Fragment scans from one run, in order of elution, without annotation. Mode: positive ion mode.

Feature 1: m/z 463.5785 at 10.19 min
176.118 (84), 189.056 (90), 191.180 (70), 214.244 (92), 226.947 (78), 242.285 (90), 308.901 (90), 312.324 (74), 321.862 (100), 355.083 (80), 355.259 (68), 393.203 (72), 406.911 (90), 460.792 (90), 461.253 (70), 461.371 (100)

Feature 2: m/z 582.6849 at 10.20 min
119.123 (81), 158.964 (45), 200.953 (49), 226.952 (100), 238.912 (48), 252.876 (42), 254.871 (46), 298.908 (60), 379.935 (43), 430.903 (48), 445.863 (44), 446.891 (65), 450.818 (45), 468.262 (49), 488.849 (36), 517.307 (60), 539.827 (42), 544.538 (49), 547.351 (50), 550.265 (46), 550.321 (42), 567.409 (51), 580.293 (46), 580.341 (45), 580.640 (77), 580.935 (52)

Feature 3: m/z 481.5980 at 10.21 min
122.071 (9), 156.875 (8), 165.054 (10), 175.102 (8), 177.120 (8), 242.164 (8), 244.142 (8), 247.166 (9), 311.228 (15), 312.201 (8), 313.210 (21), 313.238 (10), 315.198 (12), 329.207 (11), 329.243 (56), 330.247 (13), 331.246 (9), 377.303 (9), 381.270 (11), 397.271 (22), 397.351 (10), 398.276 (11), 413.263 (12), 413.803 (12), 423.325 (16), 424.322 (9), 449.339 (51), 449.403 (8), 450.340 (13), 461.331 (8), 463.355 (100), 464.355 (47), 465.359 (18), 477.349 (9), 478.488 (11), 479.334 (9)

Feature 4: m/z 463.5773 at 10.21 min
127.074 (39), 158.964 (41), 158.991 (37), 174.945 (47), 188.051 (43), 226.953 (31), 242.283 (100), 244.975 (39), 319.162 (50), 325.212 (40), 347.784 (36), 353.911 (38), 373.678 (33), 380.203 (42), 393.221 (34), 421.023 (42), 444.482 (46), 460.028 (46), 460.797 (42)

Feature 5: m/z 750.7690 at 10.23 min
226.947 (5), 314.215 (2), 316.056 (2), 329.211 (2), 329.247 (2), 362.931 (3), 362.975 (2), 393.292 (3), 413.267 (3), 414.265 (2), 430.915 (4), 467.553 (2), 468.995 (2), 481.361 (3), 647.003 (2), 653.396 (2), 693.344 (5), 694.349 (4), 695.345 (5), 708.845 (2), 709.382 (100), 709.468 (3), 710.385 (50), 711.382 (43), 712.379 (13), 713.396 (8), 714.399 (3), 746.845 (3), 747.856 (3)

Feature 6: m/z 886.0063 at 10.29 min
158.962 (3), 226.950 (4), 242.292 (3), 270.953 (2), 362.926 (3), 413.264 (22), 414.267 (7), 428.417 (2), 429.244 (3), 430.912 (4), 437.222 (2), 480.462 (2), 492.555 (3), 494.565 (100), 495.062 (3), 495.299 (71), 495.568 (47), 496.301 (23), 496.366 (2), 496.571 (13), 497.311 (7), 497.345 (6), 497.578 (5), 498.245 (4), 498.903 (5), 509.270 (2), 511.210 (2), 537.339 (2), 592.264 (2), 608.491 (2)

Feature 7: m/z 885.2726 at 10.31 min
226.951 (7), 362.925 (4), 413.264 (5), 494.565 (100), 495.298 (13), 495.567 (40), 496.300 (4), 496.570 (7), 497.346 (2)

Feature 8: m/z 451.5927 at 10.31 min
171.006 (2), 301.136 (2), 370.891 (3), 371.167 (3), 377.782 (2), 407.843 (2), 413.266 (100), 413.370 (2), 414.269 (27), 449.172 (2)

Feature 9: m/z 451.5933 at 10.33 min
144.990 (2), 156.084 (2), 189.013 (2), 205.118 (2), 227.954 (2), 234.151 (3), 235.138 (2), 243.290 (3), 246.929 (2), 249.063 (3), 249.157 (3), 269.229 (3), 269.869 (2), 270.052 (2), 300.800 (3), 301.139 (3), 309.293 (2), 337.866 (2), 339.203 (3), 346.783 (2), 355.263 (3), 362.183 (2), 377.221 (2), 381.298 (2), 384.701 (3), 405.908 (3), 407.332 (2), 411.019 (2), 413.264 (100), 414.269 (14), 419.351 (3), 448.543 (3), 449.197 (3), 449.315 (2)

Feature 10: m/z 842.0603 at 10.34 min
158.965 (14), 189.012 (7), 216.915 (8), 226.949 (36), 228.949 (7), 298.080 (11), 301.138 (25), 347.224 (9), 352.807 (9), 362.925 (10), 363.946 (7), 379.164 (8), 397.247 (7), 413.266 (100), 414.270 (30), 415.263 (7), 450.340 (7), 451.375 (59), 452.380 (34), 453.375 (7), 455.315 (7), 463.898 (9), 498.902 (17), 501.910 (7), 502.891 (9), 566.894 (26), 567.901 (13), 634.861 (7), 648.831 (8), 702.861 (12), 703.877 (10), 709.835 (7), 771.503 (8), 777.594 (8), 786.975 (7), 839.514 (13)

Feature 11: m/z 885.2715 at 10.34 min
158.962 (8), 165.130 (8), 226.946 (37), 252.880 (7), 271.319 (8), 280.894 (9), 306.890 (9), 320.859 (9), 352.337 (9), 362.924 (5), 383.122 (9), 392.917 (7), 413.262 (10), 414.268 (7), 430.918 (14), 431.924 (14), 465.223 (7), 493.352 (9), 494.564 (100), 495.295 (12), 495.339 (8), 495.570 (73), 496.310 (6), 496.575 (14), 522.584 (8), 548.157 (8), 566.897 (8), 617.066 (9), 667.395 (7), 757.445 (9), 839.731 (7), 881.577 (11), 882.688 (6)

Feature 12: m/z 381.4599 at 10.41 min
158.964 (87), 182.926 (98), 184.891 (98), 202.855 (89), 226.951 (82), 281.888 (89), 311.192 (93), 312.900 (91), 334.244 (80), 343.123 (78), 379.279 (82), 379.865 (100)

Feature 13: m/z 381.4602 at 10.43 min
131.892 (73), 133.003 (93), 137.138 (71), 158.962 (75), 161.128 (66), 175.949 (70), 180.176 (66), 184.915 (100), 188.051 (68), 190.902 (86), 226.949 (63), 242.921 (87), 243.939 (89), 246.060 (91), 287.316 (64), 302.137 (70), 322.862 (64), 329.034 (71), 351.236 (89), 361.021 (70), 379.156 (64), 379.207 (66), 379.238 (80)

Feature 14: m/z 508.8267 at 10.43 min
158.961 (69), 174.025 (90), 185.888 (66), 226.946 (100), 248.090 (91), 253.884 (72), 256.301 (97), 281.151 (71), 288.927 (62), 306.890 (64), 308.898 (98), 311.175 (64), 350.883 (52), 395.291 (74), 410.431 (60), 413.270 (47), 428.186 (74), 438.245 (83), 439.155 (69), 452.298 (83), 463.367 (67), 469.793 (69), 470.401 (62), 485.302 (64), 505.291 (76), 505.322 (90)

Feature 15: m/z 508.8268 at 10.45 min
146.077 (31), 158.964 (34), 185.219 (34), 200.962 (34), 207.958 (40), 226.950 (84), 232.947 (42), 239.085 (34), 252.975 (33), 270.314 (35), 277.175 (36), 284.289 (32), 304.970 (32), 306.890 (100), 307.808 (31), 320.685 (32), 371.164 (52), 373.906 (46), 374.885 (36), 388.854 (32), 413.268 (92), 414.260 (48), 422.867 (33), 438.200 (33), 439.162 (39), 453.790 (41), 453.823 (33), 463.341 (33), 465.520 (34), 470.199 (42), 490.383 (33), 493.570 (35), 495.791 (32), 498.298 (41), 507.154 (33), 507.300 (73)

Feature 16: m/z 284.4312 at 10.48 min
48.912 (58), 97.065 (55), 101.059 (45), 123.056 (51), 125.837 (48), 127.863 (48), 139.146 (52), 149.133 (62), 191.987 (52), 215.885 (55), 219.204 (45), 220.213 (45), 231.137 (77), 238.000 (55), 261.895 (39), 266.279 (92), 268.299 (100)

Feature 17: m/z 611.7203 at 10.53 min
97.102 (53), 144.085 (55), 178.088 (78), 200.865 (66), 216.927 (61), 226.945 (100), 238.900 (51), 376.321 (46), 404.922 (80), 414.277 (65), 431.928 (58), 478.044 (59), 498.985 (58), 538.588 (51), 552.129 (54), 576.398 (62), 608.668 (49), 608.961 (57), 609.405 (51)

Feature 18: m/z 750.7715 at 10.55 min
693.346 (3), 709.382 (100), 710.385 (46), 711.381 (57), 712.384 (22), 713.383 (4)

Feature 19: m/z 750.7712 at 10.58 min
413.263 (2), 693.351 (3), 709.382 (100), 710.386 (48), 711.383 (52), 712.383 (18), 713.383 (4)

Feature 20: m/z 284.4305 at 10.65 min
48.981 (80), 118.967 (81), 122.058 (89), 124.955 (67), 139.109 (78), 143.969 (65), 149.130 (78), 152.068 (69), 158.963 (87), 161.105 (74), 215.984 (76), 218.186 (87), 219.991 (80), 220.999 (70), 221.141 (100), 225.931 (67), 240.234 (67), 261.904 (94), 268.303 (85), 282.292 (72)

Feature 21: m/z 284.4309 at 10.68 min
107.085 (82), 109.100 (72), 147.995 (61), 154.003 (72), 159.847 (80), 170.149 (62), 173.045 (59), 181.136 (77), 185.154 (61), 198.114 (70), 198.978 (75), 216.927 (66), 219.809 (100), 219.989 (62), 237.190 (66), 237.220 (66), 240.987 (61), 245.876 (57), 255.081 (72), 257.716 (84), 266.770 (69), 282.209 (88)

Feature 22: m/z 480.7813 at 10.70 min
88.897 (28), 107.966 (28), 116.105 (23), 119.085 (24), 149.909 (24), 157.082 (27), 158.960 (22), 232.846 (21), 236.134 (22), 240.153 (22), 243.946 (23), 277.174 (27), 283.176 (20), 286.302 (21), 298.066 (24), 307.040 (29), 310.344 (27), 337.179 (22), 342.770 (24), 344.271 (30), 353.095 (21), 385.275 (22), 413.267 (100), 414.266 (21), 441.298 (53), 442.294 (24), 457.173 (24), 457.377 (26), 463.350 (53), 464.360 (35), 465.530 (23), 478.197 (23), 478.292 (23), 479.264 (22)

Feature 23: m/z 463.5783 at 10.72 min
144.138 (28), 158.962 (31), 184.892 (36), 194.235 (28), 200.953 (33), 220.036 (40), 226.951 (100), 238.912 (27), 242.245 (26), 242.281 (26), 243.284 (30), 254.144 (25), 259.898 (29), 270.312 (28), 271.854 (25), 286.012 (34), 329.254 (30), 362.925 (44), 369.054 (25), 384.924 (29), 384.991 (26), 425.206 (25), 435.093 (26), 435.247 (30), 446.775 (28), 451.333 (31), 461.334 (62)

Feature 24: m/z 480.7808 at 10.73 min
107.964 (22), 135.048 (20), 166.037 (28), 215.178 (21), 228.266 (28), 230.919 (19), 242.890 (19), 245.016 (28), 256.296 (21), 265.964 (22), 267.117 (26), 270.189 (25), 274.180 (23), 276.933 (21), 283.183 (24), 293.129 (21), 309.853 (22), 316.331 (29), 330.200 (20), 338.130 (20), 381.270 (23), 383.274 (19), 384.217 (25), 413.264 (56), 414.280 (30), 433.282 (22), 433.319 (28), 437.279 (21), 441.294 (100), 442.305 (24), 462.429 (22), 463.340 (24), 476.497 (22), 478.462 (21), 478.505 (19), 479.236 (31)

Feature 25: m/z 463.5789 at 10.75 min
156.106 (23), 158.965 (51), 162.167 (23), 163.147 (24), 210.118 (24), 226.949 (100), 228.907 (24), 242.279 (23), 330.266 (25), 332.867 (23), 351.031 (23), 368.255 (27), 384.834 (29), 397.228 (26), 439.708 (23), 461.189 (44), 461.328 (45), 461.801 (23)

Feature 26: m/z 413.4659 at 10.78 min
156.963 (34), 226.952 (29), 232.950 (35), 275.244 (38), 277.917 (52), 299.118 (31), 301.141 (52), 319.148 (30), 349.173 (29), 371.159 (100), 373.890 (33), 376.364 (30), 395.397 (27), 410.469 (33), 411.252 (36), 411.316 (69), 411.467 (27)

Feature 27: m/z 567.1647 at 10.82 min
90.977 (6), 135.051 (6), 158.963 (29), 168.893 (7), 169.195 (6), 176.906 (5), 214.155 (8), 226.950 (100), 227.012 (7), 227.957 (6), 233.111 (6), 277.143 (6), 294.940 (39), 310.316 (6), 317.862 (7), 342.270 (5), 362.865 (5), 362.926 (80), 363.931 (9), 388.842 (5), 430.913 (52), 431.916 (13), 442.886 (5), 444.932 (6), 477.101 (6), 477.166 (5), 498.909 (9), 499.382 (6), 529.824 (5), 549.645 (6), 554.399 (6), 564.461 (7), 564.602 (14), 565.175 (6), 565.344 (6), 565.388 (9)

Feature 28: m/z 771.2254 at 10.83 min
132.985 (8), 134.105 (7), 141.949 (6), 158.964 (23), 169.050 (6), 210.961 (7), 226.949 (100), 228.956 (6), 253.881 (7), 305.171 (7), 359.749 (9), 362.928 (23), 363.844 (7), 381.932 (6), 404.250 (7), 404.907 (6), 405.335 (7), 430.912 (39), 431.918 (6), 444.957 (6), 469.923 (6), 498.902 (45), 499.899 (8), 500.910 (8), 531.309 (8), 550.102 (9), 563.578 (7), 566.885 (41), 634.882 (19), 640.934 (6), 700.263 (7), 702.861 (10), 709.805 (7), 746.147 (7), 750.823 (7), 769.539 (8)

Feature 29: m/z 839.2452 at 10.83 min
95.939 (11), 158.962 (32), 159.079 (11), 226.919 (12), 226.950 (100), 228.962 (11), 242.924 (9), 301.052 (9), 331.160 (9), 362.926 (22), 379.924 (11), 419.237 (9), 430.764 (11), 430.858 (9), 430.915 (46), 431.912 (9), 457.846 (9), 468.371 (9), 480.544 (11), 494.560 (23), 498.884 (12), 498.916 (10), 538.797 (9), 566.893 (61), 585.771 (9), 634.878 (19), 635.877 (9), 702.862 (23), 703.589 (9), 703.870 (18), 712.373 (9), 728.775 (9), 745.419 (13), 751.767 (10), 770.856 (12), 837.618 (12)

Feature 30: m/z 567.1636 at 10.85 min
50.920 (5), 90.979 (5), 90.992 (7), 135.051 (5), 141.814 (6), 150.126 (6), 158.961 (29), 175.040 (5), 175.100 (5), 179.834 (7), 184.883 (5), 191.032 (7), 195.110 (5), 226.951 (100), 227.963 (5), 243.163 (6), 294.939 (23), 326.872 (5), 352.891 (5), 362.926 (78), 364.921 (9), 366.909 (5), 368.264 (5), 430.913 (59), 432.899 (6), 469.302 (5), 498.898 (8), 499.854 (5), 499.919 (6), 516.408 (5), 523.554 (10), 533.320 (6), 564.343 (6), 564.613 (8), 565.332 (5), 565.642 (5)

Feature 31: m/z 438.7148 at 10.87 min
126.969 (25), 212.072 (29), 214.248 (100), 227.188 (26), 242.281 (38), 264.131 (35), 268.296 (24), 276.248 (24), 284.057 (30), 292.010 (24), 321.863 (24), 346.898 (22), 371.163 (30), 398.259 (26), 406.185 (24), 413.269 (31), 434.753 (23), 435.079 (18), 436.485 (22), 436.935 (20), 437.038 (22)

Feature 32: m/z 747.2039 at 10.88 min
653.320 (2), 693.347 (5), 709.381 (100), 710.384 (32), 711.381 (19)

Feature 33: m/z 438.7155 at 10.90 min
144.968 (53), 172.861 (61), 185.888 (53), 214.251 (58), 215.099 (55), 222.190 (49), 242.279 (100), 243.014 (54), 243.303 (81), 250.204 (50), 254.947 (59), 320.856 (53), 323.703 (50), 328.240 (54), 334.164 (51), 344.297 (47), 346.409 (59), 371.161 (91), 372.172 (59), 387.344 (84), 391.124 (50), 403.890 (50), 406.718 (70), 408.747 (68), 412.214 (53), 436.223 (55), 436.394 (53), 436.464 (51), 436.681 (57), 437.176 (49)

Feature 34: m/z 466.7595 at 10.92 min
158.957 (40), 158.995 (48), 188.903 (41), 224.232 (45), 226.955 (46), 242.244 (35), 242.283 (44), 243.282 (46), 318.121 (38), 334.946 (37), 342.203 (41), 357.142 (43), 382.989 (47), 390.085 (38), 422.048 (77), 442.298 (52), 447.313 (40), 451.299 (45), 463.349 (100), 464.249 (41), 464.279 (47), 464.355 (90), 465.219 (42)

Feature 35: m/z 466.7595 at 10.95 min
138.059 (42), 151.024 (50), 158.964 (38), 195.062 (35), 195.868 (37), 215.248 (35), 226.953 (44), 228.227 (39), 242.284 (76), 243.247 (43), 243.278 (33), 252.873 (35), 259.962 (37), 260.932 (37), 265.961 (46), 273.164 (48), 314.818 (33), 317.213 (36), 329.286 (39), 352.803 (35), 427.276 (41), 429.318 (34), 460.143 (58), 463.302 (41), 463.365 (33), 464.305 (29), 464.360 (100), 464.419 (47), 464.519 (28), 465.223 (36)

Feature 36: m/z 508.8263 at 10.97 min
160.986 (30), 184.890 (35), 200.065 (31), 217.053 (30), 218.915 (32), 223.128 (40), 226.950 (50), 270.314 (31), 272.031 (28), 284.329 (30), 303.948 (27), 306.892 (36), 333.666 (30), 367.057 (34), 371.158 (79), 388.888 (28), 389.795 (30), 406.397 (28), 414.774 (49), 419.228 (34), 432.748 (30), 436.269 (28), 438.212 (37), 441.296 (79), 441.835 (32), 442.304 (28), 443.299 (33), 477.944 (28), 478.532 (30), 493.794 (34), 505.858 (34), 506.319 (28), 506.520 (48), 506.564 (48), 507.237 (46), 507.326 (100)

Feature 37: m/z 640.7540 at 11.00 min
158.967 (51), 173.149 (47), 187.045 (58), 198.952 (59), 226.951 (84), 227.942 (47), 238.255 (53), 249.144 (70), 268.938 (67), 269.265 (78), 301.174 (62), 301.217 (59), 311.287 (47), 320.001 (54), 333.942 (51), 336.923 (48), 352.804 (67), 363.930 (48), 371.158 (90), 371.190 (48), 404.914 (48), 439.170 (48), 446.890 (56), 451.333 (48), 509.135 (48), 545.584 (52), 572.840 (47), 575.104 (46), 583.706 (49), 600.974 (51), 601.623 (48), 623.344 (49), 637.964 (100), 638.480 (49), 640.751 (48)

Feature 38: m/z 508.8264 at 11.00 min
158.963 (79), 267.804 (39), 270.305 (46), 288.944 (46), 318.787 (44), 335.202 (42), 371.157 (50), 373.913 (61), 374.883 (42), 439.151 (38), 441.299 (55), 442.148 (43), 442.299 (49), 465.374 (39), 492.508 (45), 506.563 (100), 507.133 (37), 507.284 (47)

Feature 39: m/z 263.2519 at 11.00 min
76.885 (16), 128.954 (17), 129.987 (24), 147.086 (18), 158.124 (17), 243.057 (17), 261.026 (17), 261.129 (100)

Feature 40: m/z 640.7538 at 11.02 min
132.982 (52), 158.973 (72), 162.997 (60), 170.105 (47), 226.951 (45), 250.245 (51), 264.264 (55), 265.971 (45), 282.149 (45), 294.931 (44), 336.928 (50), 344.357 (47), 352.887 (50), 362.928 (87), 371.156 (41), 372.174 (47), 412.865 (66), 428.297 (51), 430.916 (75), 434.895 (57), 473.033 (64), 505.014 (50), 510.857 (47), 525.942 (45), 575.143 (45), 611.253 (49), 611.932 (54), 619.618 (72), 620.744 (44), 629.945 (44), 637.416 (36), 637.950 (100), 638.457 (52), 638.684 (39), 638.991 (76), 639.036 (54)

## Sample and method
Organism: Cyanobacteria
Acquired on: maXis
Preparation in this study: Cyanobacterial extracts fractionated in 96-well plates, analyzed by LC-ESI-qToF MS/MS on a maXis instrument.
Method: LC-ESI-qToF MS/MS, maXis
Study: Cyanobacteria
